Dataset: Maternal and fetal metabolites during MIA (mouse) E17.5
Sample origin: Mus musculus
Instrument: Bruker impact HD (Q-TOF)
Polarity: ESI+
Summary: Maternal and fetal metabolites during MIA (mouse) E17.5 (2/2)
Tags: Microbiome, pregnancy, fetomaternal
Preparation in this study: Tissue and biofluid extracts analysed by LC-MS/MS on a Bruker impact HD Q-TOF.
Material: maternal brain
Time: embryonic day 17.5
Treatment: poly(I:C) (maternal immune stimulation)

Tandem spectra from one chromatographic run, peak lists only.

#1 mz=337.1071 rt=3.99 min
337.1067 | 100 / 335.2163 | 12 / 317.1373 | 11
306.0813 | 10 / 305.1110 | 10 / 265.0677 | 10
232.9425 | 9 / 254.9555 | 8 / 260.9909 | 8
308.9721 | 8

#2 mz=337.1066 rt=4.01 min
337.1049 | 100 / 335.2279 | 15 / 319.2834 | 11
263.9935 | 9 / 209.1479 | 8 / 218.8847 | 7
295.1122 | 7 / 319.1353 | 7 / 179.1869 | 7
240.1025 | 7

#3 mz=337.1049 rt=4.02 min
337.1068 | 100 / 268.1591 | 16 / 85.1006 | 16
97.0679 | 12 / 326.0881 | 11 / 335.2239 | 11
314.2732 | 10 / 135.0028 | 10 / 267.0823 | 10
226.0773 | 9

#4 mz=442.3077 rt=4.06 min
442.3075 | 100 / 132.0760 | 63 / 90.0541 | 28
241.1994 | 14 / 334.9749 | 13 / 365.0861 | 13
182.0141 | 13 / 437.2050 | 12 / 201.1603 | 12
349.9918 | 12

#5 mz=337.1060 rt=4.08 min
337.1044 | 100 / 293.1765 | 9 / 115.0367 | 8
123.9999 | 8 / 192.9528 | 8 / 137.0956 | 8
245.0241 | 7 / 228.8495 | 7 / 274.0473 | 7
295.2302 | 7

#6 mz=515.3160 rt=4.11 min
515.3159 | 100 / 459.2495 | 91 / 104.1070 | 65
146.9816 | 12 / 460.2505 | 12 / 313.2752 | 12
478.3350 | 9 / 198.9696 | 8 / 86.0952 | 8
415.2248 | 4

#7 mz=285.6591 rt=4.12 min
228.9794 | 100 / 277.1616 | 61 / 190.9647 | 55
154.9394 | 38 / 184.0787 | 38 / 139.0331 | 34
107.0491 | 32 / 118.9252 | 32 / 131.0060 | 31
199.1349 | 30

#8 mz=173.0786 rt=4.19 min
173.0784 | 100 / 150.0126 | 16 / 84.9605 | 8
132.0056 | 8 / 149.0428 | 8 / 148.0274 | 7
154.9680 | 7 / 155.9725 | 6 / 162.0040 | 5

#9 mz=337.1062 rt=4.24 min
337.1078 | 100 / 335.2178 | 19 / 206.1219 | 14
136.0693 | 12 / 296.0841 | 12 / 331.1978 | 12
258.9046 | 10 / 227.0514 | 8 / 297.1440 | 8
206.1635 | 8

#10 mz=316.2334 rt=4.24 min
316.2292 | 100 / 149.0607 | 19 / 270.2260 | 13
212.2375 | 10 / 310.9563 | 9 / 239.9787 | 9
299.2139 | 9 / 228.0231 | 8 / 289.0678 | 7
233.8847 | 7

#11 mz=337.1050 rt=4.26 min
337.1053 | 100 / 248.7465 | 13 / 146.9868 | 12
97.1015 | 12 / 222.0116 | 12 / 279.1130 | 12
194.9825 | 10 / 196.9937 | 10 / 293.0564 | 10
170.9894 | 9

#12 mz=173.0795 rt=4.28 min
173.0812 | 100 / 150.0139 | 49 / 149.9411 | 17
131.9292 | 15 / 111.1217 | 11 / 128.9883 | 8
130.0418 | 8 / 148.9343 | 5

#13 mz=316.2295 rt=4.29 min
316.2332 | 100 / 212.2427 | 24 / 149.0634 | 18
270.2282 | 12 / 185.0230 | 11 / 277.0241 | 11
95.0994 | 11 / 115.0759 | 9 / 148.0587 | 9
290.0011 | 9

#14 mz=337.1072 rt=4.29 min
337.1042 | 100 / 185.0287 | 14 / 282.1759 | 12
295.0804 | 11 / 239.0545 | 11 / 252.0510 | 10
149.0990 | 9 / 304.1120 | 9 / 135.1177 | 8
147.1042 | 8

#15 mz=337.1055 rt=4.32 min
337.1043 | 100 / 335.2184 | 43 / 247.1749 | 14
86.0992 | 13 / 126.8490 | 13 / 322.2120 | 13
289.9390 | 12 / 335.2602 | 12 / 251.1844 | 12
136.0574 | 11

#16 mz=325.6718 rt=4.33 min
290.1625 | 100 / 281.1591 | 35 / 139.0309 | 19
184.0764 | 18 / 310.3055 | 13 / 158.0376 | 13
225.0126 | 13 / 171.1236 | 11 / 219.0253 | 11
159.8976 | 10

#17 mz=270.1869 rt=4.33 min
270.1836 | 100 / 193.1452 | 76 / 178.1217 | 37
163.1044 | 16 / 190.0178 | 16 / 224.8930 | 16
177.0026 | 13 / 226.1266 | 12 / 179.1285 | 12
164.1097 | 11

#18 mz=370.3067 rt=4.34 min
370.3039 | 100 / 132.0775 | 73 / 368.2719 | 17
90.0538 | 15 / 184.0741 | 14 / 130.0442 | 12
281.1574 | 12 / 215.1829 | 9 / 228.0723 | 9
255.1475 | 8

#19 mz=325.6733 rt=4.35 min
290.1626 | 100 / 104.1089 | 25 / 184.0728 | 23
310.3165 | 22 / 281.1616 | 20 / 131.0011 | 19
125.0032 | 13 / 314.0724 | 13 / 105.1108 | 11
139.1389 | 11

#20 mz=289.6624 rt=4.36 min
256.0064 | 100 / 164.1032 | 86 / 149.1332 | 84
252.9555 | 75 / 242.1537 | 73 / 240.1006 | 68
255.9680 | 63 / 240.0777 | 60 / 191.1150 | 59
229.0987 | 59

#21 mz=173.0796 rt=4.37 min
173.0790 | 100 / 150.0141 | 29 / 167.9346 | 17
131.0848 | 13 / 128.0250 | 13 / 131.9542 | 12
131.9258 | 8 / 149.9386 | 8 / 83.0198 | 7
130.0490 | 7

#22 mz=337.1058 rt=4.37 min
337.1073 | 100 / 211.1408 | 15 / 277.1864 | 12
301.2177 | 12 / 202.9554 | 9 / 269.9395 | 9
184.0804 | 8 / 317.1610 | 8 / 161.1030 | 8
254.9959 | 8

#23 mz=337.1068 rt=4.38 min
337.1064 | 100 / 169.0526 | 16 / 300.0435 | 16
241.0980 | 13 / 271.0775 | 13 / 326.1430 | 12
198.0127 | 12 / 247.9717 | 11 / 189.0441 | 10
227.1684 | 10

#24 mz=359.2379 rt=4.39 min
359.2390 | 100 / 256.2101 | 65 / 198.2268 | 13
82.0282 | 10 / 239.1831 | 9 / 253.1241 | 9
357.2688 | 9 / 267.0109 | 9 / 81.0678 | 8
252.9381 | 8

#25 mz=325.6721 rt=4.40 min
290.1705 | 100 / 310.3167 | 67 / 261.1581 | 43
184.0727 | 42 / 139.0295 | 33 / 165.9737 | 32
288.9644 | 29 / 267.9463 | 28 / 295.0737 | 26
309.1165 | 26

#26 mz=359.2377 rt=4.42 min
359.2367 | 100 / 256.2220 | 75 / 342.2459 | 31
357.2646 | 25 / 222.2258 | 24 / 162.0237 | 24
291.1980 | 20 / 130.0489 | 19 / 291.1581 | 17
95.0871 | 12

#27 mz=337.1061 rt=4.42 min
337.1096 | 100 / 299.1831 | 10 / 167.0252 | 10
93.0700 | 8 / 260.0575 | 8 / 157.9625 | 8
197.9859 | 8 / 278.9854 | 8 / 307.0450 | 8
278.0117 | 7

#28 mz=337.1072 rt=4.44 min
337.1061 | 100 / 331.2128 | 14 / 270.7012 | 9
318.2522 | 9 / 217.0459 | 8 / 317.1900 | 8
331.0070 | 8 / 159.1251 | 8 / 302.1392 | 8
269.0577 | 7

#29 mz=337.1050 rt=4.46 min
337.1041 | 100 / 105.0510 | 13 / 301.9118 | 13
299.1618 | 12 / 271.1672 | 11 / 177.0719 | 11
207.0495 | 11 / 287.0583 | 10 / 118.0747 | 10
201.1390 | 10

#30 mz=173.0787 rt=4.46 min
173.0821 | 100 / 155.0359 | 15 / 150.0121 | 13
148.9793 | 9 / 113.0231 | 7 / 130.9317 | 6
132.0059 | 6 / 149.0236 | 6 / 84.9583 | 6
115.0355 | 6

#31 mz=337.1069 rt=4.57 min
337.1058 | 100 / 335.2121 | 11 / 247.0766 | 10
210.9810 | 9 / 304.0817 | 8 / 309.1097 | 8
194.9730 | 7 / 280.9756 | 7 / 318.9487 | 7
323.2171 | 7

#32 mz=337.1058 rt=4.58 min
337.1077 | 100 / 111.0814 | 9 / 297.3426 | 8
333.9903 | 8 / 224.9641 | 8 / 257.0149 | 7
268.9598 | 7 / 317.0202 | 6 / 244.2153 | 6
299.1000 | 6

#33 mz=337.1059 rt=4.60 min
337.1043 | 100 / 143.0829 | 18 / 196.8452 | 13
184.0735 | 12 / 290.2110 | 11 / 331.2255 | 11
262.8986 | 10 / 294.9454 | 10 / 221.1264 | 9
226.9803 | 9

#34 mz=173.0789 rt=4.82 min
173.0786 | 100 / 132.0062 | 23 / 146.0171 | 13
151.9370 | 12 / 84.9613 | 9 / 102.9834 | 8
122.0082 | 8 / 160.0255 | 7 / 149.9419 | 6
166.9813 | 6

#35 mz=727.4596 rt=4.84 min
727.4646 | 100 / 184.0744 | 16 / 723.5051 | 11
133.0853 | 8 / 330.2422 | 7 / 641.3557 | 6
287.1493 | 5 / 520.7496 | 4 / 724.3371 | 4
158.9185 | 4

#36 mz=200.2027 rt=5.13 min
200.2020 | 100 / 176.9757 | 20 / 185.9787 | 15
84.0773 | 14 / 140.9605 | 13 / 160.9896 | 12
183.1074 | 12 / 115.9597 | 10 / 170.0975 | 10
163.0861 | 8

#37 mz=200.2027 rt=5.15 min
200.2041 | 100 / 182.1859 | 16 / 84.0599 | 9
174.0997 | 8 / 177.0525 | 8 / 197.0143 | 8
174.1394 | 7 / 195.0200 | 7 / 176.9230 | 7
176.9655 | 4

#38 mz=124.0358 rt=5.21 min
78.0312 | 100

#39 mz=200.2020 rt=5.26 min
200.2041 | 100 / 176.9724 | 11 / 180.1151 | 7
84.9603 | 6 / 175.0253 | 6 / 136.0007 | 5
186.0155 | 5 / 125.9634 | 5 / 80.9484 | 5
183.0180 | 4

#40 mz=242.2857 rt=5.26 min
242.2870 | 100 / 200.2020 | 15 / 202.0027 | 11
157.9995 | 9 / 157.0141 | 8 / 212.0041 | 7
99.1151 | 6 / 188.0659 | 5 / 127.0380 | 4
131.9739 | 4

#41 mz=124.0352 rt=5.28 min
122.0441 | 100 / 116.9739 | 67 / 84.9609 | 63
88.0235 | 63

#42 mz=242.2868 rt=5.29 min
242.2869 | 100 / 203.0661 | 7 / 158.9668 | 7
222.0098 | 7 / 99.1192 | 6 / 95.0836 | 5
200.1665 | 5 / 236.9662 | 4 / 200.2039 | 3

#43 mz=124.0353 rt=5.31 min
80.0485 | 100 / 79.0213 | 77

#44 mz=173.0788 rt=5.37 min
173.0802 | 100 / 155.9725 | 9 / 170.0688 | 8
149.9414 | 7 / 154.9670 | 6 / 151.9390 | 6
150.0115 | 5

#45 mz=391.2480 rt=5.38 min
391.2450 | 100 / 86.0588 | 25 / 104.0695 | 10
354.6812 | 6 / 203.1823 | 5 / 345.9600 | 5
360.0823 | 5 / 135.0038 | 5 / 149.0941 | 5
202.9465 | 5

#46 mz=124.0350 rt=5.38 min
78.0332 | 100 / 109.0304 | 83 / 84.9594 | 45
99.0294 | 40 / 114.9505 | 40 / 107.0658 | 35
96.0460 | 34 / 102.9630 | 26

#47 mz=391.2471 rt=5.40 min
391.2442 | 100 / 389.2440 | 11 / 184.0664 | 11
163.0406 | 10 / 287.2341 | 8 / 147.1060 | 8
99.0470 | 8 / 224.9819 | 7 / 95.0834 | 7
296.2261 | 6

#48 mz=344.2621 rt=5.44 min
344.2637 | 100 / 240.2687 | 17 / 283.2665 | 16
97.1000 | 8 / 98.1054 | 8 / 281.2287 | 8
233.0539 | 7 / 258.9623 | 7 / 156.9861 | 6
109.0837 | 6

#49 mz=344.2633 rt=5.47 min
344.2627 | 100 / 342.3364 | 15 / 240.2762 | 12
283.2672 | 11 / 298.2535 | 8 / 342.2381 | 6
215.0275 | 4 / 169.0976 | 4 / 320.1289 | 4
330.9220 | 4

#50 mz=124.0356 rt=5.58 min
113.0263 | 100 / 124.0350 | 64

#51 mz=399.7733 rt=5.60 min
339.2256 | 100 / 331.2167 | 60 / 357.2270 | 46
296.9727 | 23 / 202.9475 | 22 / 259.9275 | 22
399.7689 | 22 / 302.9874 | 22 / 290.1613 | 21
176.8935 | 21

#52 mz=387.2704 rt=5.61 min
387.2693 | 100 / 284.2394 | 21 / 225.0342 | 14
342.9186 | 12 / 121.0679 | 11 / 331.2354 | 11
324.2669 | 10 / 356.2430 | 10 / 377.1917 | 10
303.1850 | 10

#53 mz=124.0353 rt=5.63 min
105.0184 | 100 / 106.0333 | 93

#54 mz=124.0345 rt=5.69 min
80.0430 | 100

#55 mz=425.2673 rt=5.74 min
425.2656 | 100 / 257.1088 | 9 / 249.0917 | 9
331.2145 | 8 / 180.9645 | 8 / 367.2157 | 8
292.9345 | 7 / 178.0070 | 7 / 422.7739 | 7
271.1612 | 7

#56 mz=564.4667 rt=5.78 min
564.4617 | 100 / 270.2816 | 26 / 321.2104 | 8
175.1104 | 5 / 221.1212 | 4 / 264.2724 | 4
474.2414 | 4 / 292.2393 | 4 / 425.2963 | 4
513.1775 | 4

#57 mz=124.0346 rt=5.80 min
105.0456 | 100 / 78.0328 | 86

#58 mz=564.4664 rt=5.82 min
564.4611 | 100 / 270.2836 | 19 / 321.2011 | 11
562.4133 | 8 / 562.3352 | 7 / 292.1058 | 7
478.3196 | 6 / 475.1810 | 5 / 193.1269 | 5
380.7771 | 5

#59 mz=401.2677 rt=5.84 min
401.2684 | 100 / 399.3050 | 22 / 339.2186 | 14
357.2302 | 12 / 331.2195 | 8 / 86.0973 | 6
340.2348 | 5 / 184.0721 | 5 / 398.7762 | 5
322.2061 | 3

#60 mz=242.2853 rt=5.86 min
242.2881 | 100 / 214.9670 | 11 / 185.0145 | 9
226.1911 | 9 / 149.0137 | 8 / 229.1283 | 6

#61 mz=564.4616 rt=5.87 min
564.4620 | 100 / 270.2802 | 22 / 321.2094 | 9
271.2850 | 3 / 519.0099 | 3 / 175.1102 | 3
233.7408 | 3 / 93.0669 | 3 / 445.9549 | 3
546.4610 | 3

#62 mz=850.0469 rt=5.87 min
808.0047 | 100 / 675.9860 | 14 / 319.9348 | 10
809.0023 | 9 / 777.2191 | 9 / 175.9921 | 8
408.7753 | 8 / 664.9227 | 7 / 387.0663 | 7
196.1512 | 7

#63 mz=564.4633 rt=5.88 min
564.4639 | 100 / 270.2813 | 23 / 321.2094 | 6
175.1153 | 5 / 242.2800 | 5 / 119.0848 | 3
128.0511 | 3 / 292.9471 | 3 / 562.8788 | 3
561.4464 | 3

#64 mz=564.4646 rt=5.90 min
564.4621 | 100 / 270.2816 | 42 / 175.1144 | 6
271.2849 | 5 / 321.2098 | 4 / 322.2240 | 4
555.9490 | 3 / 438.5158 | 3 / 312.7466 | 3
331.2151 | 3

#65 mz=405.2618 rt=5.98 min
405.2645 | 100 / 384.2779 | 13 / 343.1946 | 12
303.1814 | 12 / 345.7397 | 12 / 98.0694 | 8
190.9622 | 7 / 361.2021 | 7 / 403.1706 | 7
217.0380 | 7

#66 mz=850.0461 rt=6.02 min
807.9991 | 100 / 808.9944 | 27 / 850.0462 | 17
245.9332 | 13 / 809.9984 | 10 / 846.5629 | 10
286.1494 | 9 / 680.3657 | 8 / 428.3370 | 8
462.1864 | 8

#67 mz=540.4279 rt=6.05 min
540.4257 | 100 / 270.2837 | 29 / 271.2859 | 16
169.0863 | 15 / 498.4992 | 13 / 403.7566 | 11
507.4647 | 11 / 509.1985 | 9 / 176.9577 | 9
331.2100 | 8

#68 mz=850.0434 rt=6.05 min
808.0106 | 100 / 850.0558 | 47 / 155.8257 | 15
534.8979 | 15 / 847.5643 | 14 / 184.0751 | 13
256.9707 | 13 / 809.0222 | 13 / 846.5796 | 12
545.1385 | 11

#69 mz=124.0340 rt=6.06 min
80.0517 | 100 / 102.9706 | 85 / 79.0560 | 74
83.0230 | 59 / 113.9606 | 56 / 100.0367 | 51
99.0109 | 41

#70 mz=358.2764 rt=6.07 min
358.2769 | 100 / 163.1599 | 17 / 264.9012 | 17
303.1806 | 16 / 191.0243 | 13 / 210.2256 | 13
341.2526 | 13 / 356.2991 | 13 / 335.1544 | 12
313.2762 | 12

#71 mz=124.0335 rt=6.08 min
115.9637 | 100 / 90.0136 | 70 / 109.9259 | 45
109.8933 | 25

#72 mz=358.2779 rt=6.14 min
358.2765 | 100 / 312.2762 | 23 / 95.0850 | 21
277.0323 | 17 / 356.2981 | 15 / 341.2608 | 14
279.2509 | 13 / 322.8900 | 13 / 189.1279 | 12
254.2872 | 12

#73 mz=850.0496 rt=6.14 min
808.0018 | 100 / 850.0490 | 26 / 809.0050 | 17
338.9268 | 9 / 847.5816 | 9 / 196.1105 | 9
735.8177 | 8 / 478.3306 | 8 / 846.4011 | 8
508.2134 | 8

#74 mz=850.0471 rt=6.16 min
807.9984 | 100 / 850.0490 | 47 / 809.0068 | 31
675.9803 | 21 / 184.0681 | 16 / 808.1004 | 12
398.6776 | 12 / 706.9043 | 12 / 543.9702 | 10
589.4571 | 10

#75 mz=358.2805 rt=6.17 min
358.2803 | 100 / 312.2675 | 18 / 356.2888 | 15
341.2498 | 13 / 254.2882 | 10 / 334.9956 | 9
97.1025 | 8 / 120.0084 | 7 / 172.9506 | 7
312.8036 | 7

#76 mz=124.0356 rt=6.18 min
84.9605 | 100 / 116.9742 | 84 / 99.0002 | 77

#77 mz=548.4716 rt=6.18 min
548.4707 | 100 / 219.1755 | 51 / 270.2814 | 42
271.2812 | 17 / 184.0773 | 11 / 168.9375 | 9
399.7679 | 7 / 478.3487 | 7 / 220.1792 | 6
533.2535 | 6

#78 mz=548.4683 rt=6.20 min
548.4683 | 100 / 270.2823 | 33 / 219.1744 | 32
271.2849 | 6 / 220.1807 | 5 / 204.1437 | 5
288.2961 | 4 / 184.0664 | 4 / 173.0962 | 4
259.1714 | 3

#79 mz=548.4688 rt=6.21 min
548.4686 | 100 / 270.2813 | 41 / 219.1769 | 41
271.2826 | 9 / 288.2916 | 4 / 492.4134 | 4
220.1760 | 4 / 504.3531 | 4 / 184.0718 | 3
400.2847 | 3

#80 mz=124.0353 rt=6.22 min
84.9604 | 100 / 88.0264 | 65 / 109.0355 | 65

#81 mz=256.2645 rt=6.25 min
256.2664 | 100 / 235.8414 | 12 / 81.0687 | 10
175.0378 | 10 / 88.0777 | 9 / 136.1187 | 9
83.0761 | 8 / 179.1541 | 8 / 128.9826 | 8
97.1028 | 7

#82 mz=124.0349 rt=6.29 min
124.0343 | 100 / 101.9493 | 75

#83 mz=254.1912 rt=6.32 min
254.1915 | 100 / 162.1278 | 21 / 225.1560 | 15
177.1541 | 14 / 210.1172 | 12 / 237.2211 | 10
164.9627 | 6 / 158.0030 | 6 / 135.1148 | 5
211.9754 | 5

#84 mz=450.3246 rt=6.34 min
450.3243 | 100 / 138.0222 | 97 / 137.9994 | 17
280.2651 | 14 / 400.7971 | 11 / 339.2141 | 11
203.0308 | 10 / 282.2845 | 10 / 258.9667 | 9
393.1864 | 9

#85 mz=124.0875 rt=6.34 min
124.0893 | 100 / 80.0509 | 95 / 102.9602 | 56

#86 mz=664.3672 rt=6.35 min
664.3650 | 100 / 189.9996 | 21 / 177.0297 | 13
535.3204 | 11 / 432.3009 | 11 / 130.0528 | 7
589.3464 | 7 / 313.2068 | 6 / 537.3147 | 6
536.3263 | 6

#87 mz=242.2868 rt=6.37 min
242.2898 | 100 / 208.9933 | 13 / 192.0166 | 12
225.2230 | 12 / 230.1002 | 11 / 201.9960 | 11
179.9826 | 10 / 133.9198 | 9 / 221.9810 | 7
146.9952 | 5

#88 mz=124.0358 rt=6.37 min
84.9605 | 100

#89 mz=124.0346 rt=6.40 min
109.0130 | 100 / 111.0263 | 76 / 102.9467 | 42

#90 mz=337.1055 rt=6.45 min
337.1071 | 100 / 240.1337 | 14 / 209.0532 | 12
303.2661 | 11 / 157.0353 | 10 / 195.0223 | 9
314.9853 | 9 / 294.1208 | 8 / 313.0575 | 8
317.2898 | 8

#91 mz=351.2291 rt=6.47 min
351.2267 | 100 / 349.2334 | 17 / 153.0631 | 14
269.1216 | 12 / 349.1815 | 11 / 180.1395 | 9
246.9804 | 9 / 182.9877 | 9 / 97.1000 | 8
318.2670 | 8

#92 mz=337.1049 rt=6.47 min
337.1050 | 100 / 294.1114 | 14 / 80.9411 | 10
183.0410 | 10 / 103.0796 | 8 / 252.1203 | 8
152.0523 | 8 / 223.1337 | 8 / 272.0621 | 8
316.0642 | 8

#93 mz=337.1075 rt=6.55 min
337.1071 | 100 / 136.0624 | 9 / 301.9221 | 9
225.0735 | 8 / 298.8622 | 7 / 141.0497 | 7
310.8894 | 7 / 335.3010 | 7 / 139.1529 | 6
200.9498 | 6

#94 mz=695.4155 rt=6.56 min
695.4106 | 100 / 641.3352 | 11 / 219.1816 | 8
259.1737 | 6 / 687.1323 | 6 / 642.3529 | 5
682.8077 | 5 / 496.2376 | 5 / 232.0455 | 5
612.3420 | 5

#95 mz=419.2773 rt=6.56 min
419.2762 | 100 / 339.2051 | 14 / 229.0529 | 13
401.2830 | 12 / 399.8178 | 12 / 83.0880 | 12
398.9818 | 12 / 343.2028 | 9 / 357.2273 | 9
182.1015 | 9

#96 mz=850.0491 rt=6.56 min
807.9976 | 100 / 850.0388 | 38 / 808.9900 | 16
675.9908 | 16 / 349.2243 | 12 / 807.9130 | 12
176.1338 | 10 / 293.9742 | 10 / 543.9614 | 10
544.9758 | 10

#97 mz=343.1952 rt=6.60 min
343.1953 | 100 / 135.1198 | 10 / 341.2710 | 7
164.0743 | 7 / 305.2548 | 7 / 209.1410 | 6
302.1342 | 6 / 111.9855 | 6 / 269.1464 | 6
157.0838 | 6

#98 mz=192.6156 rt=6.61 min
181.1087 | 100 / 137.0558 | 27 / 190.1152 | 26
138.0648 | 20 / 95.0845 | 19 / 134.0480 | 19
81.0715 | 18 / 157.0680 | 15 / 135.0430 | 12
164.0718 | 12

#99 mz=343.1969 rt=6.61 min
343.1964 | 100 / 305.2447 | 11 / 229.0757 | 10
283.2670 | 10 / 211.0653 | 9 / 183.0366 | 9
149.1359 | 8 / 242.0787 | 8 / 79.0554 | 7
287.2441 | 7

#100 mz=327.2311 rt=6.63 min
327.2332 | 100 / 325.2763 | 10 / 308.2129 | 7
233.1636 | 7 / 135.1183 | 6 / 119.0488 | 6
119.0849 | 5 / 137.1309 | 5 / 238.8790 | 5
203.1789 | 5

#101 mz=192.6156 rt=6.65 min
181.1055 | 100 / 190.1081 | 32 / 150.0636 | 24
135.0437 | 22 / 120.0244 | 15 / 164.0782 | 14
174.9975 | 14 / 161.0609 | 13 / 172.1012 | 11
179.0217 | 11

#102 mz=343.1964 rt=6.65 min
343.1957 | 100 / 341.2492 | 9 / 229.0758 | 9
305.2519 | 8 / 341.0876 | 7 / 221.0566 | 6
303.2311 | 6 / 298.8880 | 6 / 298.9688 | 5
123.0865 | 5

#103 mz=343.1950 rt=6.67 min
343.1953 | 100 / 277.1222 | 14 / 305.2645 | 12
175.1094 | 10 / 215.0879 | 10 / 104.1053 | 9
151.0193 | 9 / 196.0448 | 9 / 137.1309 | 9
163.0540 | 9

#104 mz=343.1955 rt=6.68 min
343.1953 | 100 / 341.2703 | 24 / 192.9276 | 18
341.2001 | 17 / 175.1522 | 12 / 203.0659 | 12
195.1877 | 11 / 158.0236 | 10 / 217.1137 | 10
307.8282 | 10

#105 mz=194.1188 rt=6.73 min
194.1201 | 100 / 135.0421 | 22 / 143.0965 | 11
153.0222 | 11 / 157.0722 | 9 / 95.0867 | 8
152.9917 | 8 / 152.9336 | 5 / 137.0553 | 4

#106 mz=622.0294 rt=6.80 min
622.0318 | 100 / 245.9387 | 11 / 540.0109 | 7
413.9779 | 5 / 477.9952 | 4 / 594.9707 | 4
287.9576 | 4 / 228.9137 | 3 / 558.0341 | 3
208.9626 | 3

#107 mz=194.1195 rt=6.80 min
194.1188 | 100 / 135.0458 | 28 / 131.0731 | 10
170.9742 | 9 / 170.9635 | 8 / 179.9932 | 8
136.0283 | 7 / 151.9824 | 7 / 136.9289 | 7
157.0142 | 7

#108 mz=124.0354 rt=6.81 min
97.0297 | 100 / 104.9909 | 100 / 102.9716 | 71

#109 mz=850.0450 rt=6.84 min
808.0006 | 100 / 809.0112 | 22 / 291.3207 | 11
564.9565 | 11 / 807.8995 | 10 / 714.7176 | 9
647.3455 | 9 / 728.7651 | 9 / 119.0899 | 9
140.0659 | 9

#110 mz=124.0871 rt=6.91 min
123.0553 | 100 / 124.0862 | 24 / 124.0676 | 12
123.1204 | 8 / 123.0935 | 7

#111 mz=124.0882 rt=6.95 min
124.0893 | 100 / 78.0375 | 37 / 115.9589 | 35
80.0451 | 21

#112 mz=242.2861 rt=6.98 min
242.2887 | 100 / 191.1963 | 4 / 203.1481 | 4
223.1658 | 4 / 143.9696 | 3 / 105.0688 | 3
238.0206 | 3 / 124.9962 | 2

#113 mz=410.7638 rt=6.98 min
343.1975 | 100 / 410.7652 | 96 / 361.2081 | 80
339.2237 | 64 / 362.2154 | 35 / 163.0157 | 34
193.0562 | 29 / 396.7763 | 29 / 331.2112 | 27
86.0804 | 24

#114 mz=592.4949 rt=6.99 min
592.4974 | 100 / 298.3104 | 40 / 574.5059 | 10
541.6624 | 9 / 321.2025 | 9 / 509.4144 | 8
427.3134 | 8 / 160.0856 | 8 / 570.6844 | 8
233.0867 | 7

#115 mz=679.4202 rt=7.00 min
679.4185 | 100 / 184.0752 | 6 / 677.4056 | 5
219.1773 | 4 / 150.1087 | 2 / 677.4601 | 2
626.2659 | 2 / 676.4562 | 2 / 324.8824 | 2
489.2546 | 2

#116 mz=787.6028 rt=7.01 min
184.0742 | 100 / 787.6055 | 14 / 783.5731 | 12
784.5752 | 11 / 185.0778 | 10 / 605.5522 | 5

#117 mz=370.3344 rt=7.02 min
86.0607 | 100 / 104.0698 | 47 / 348.2014 | 21
353.1673 | 20 / 219.1740 | 20 / 267.2732 | 17
348.6992 | 17 / 278.0396 | 14 / 368.1411 | 13
299.1246 | 13

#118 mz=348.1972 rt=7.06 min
348.1980 | 100 / 219.1749 | 63 / 335.1563 | 18
203.1467 | 13 / 220.1790 | 10 / 336.1598 | 8
335.1216 | 6 / 193.0339 | 6 / 295.1248 | 6
304.9272 | 5
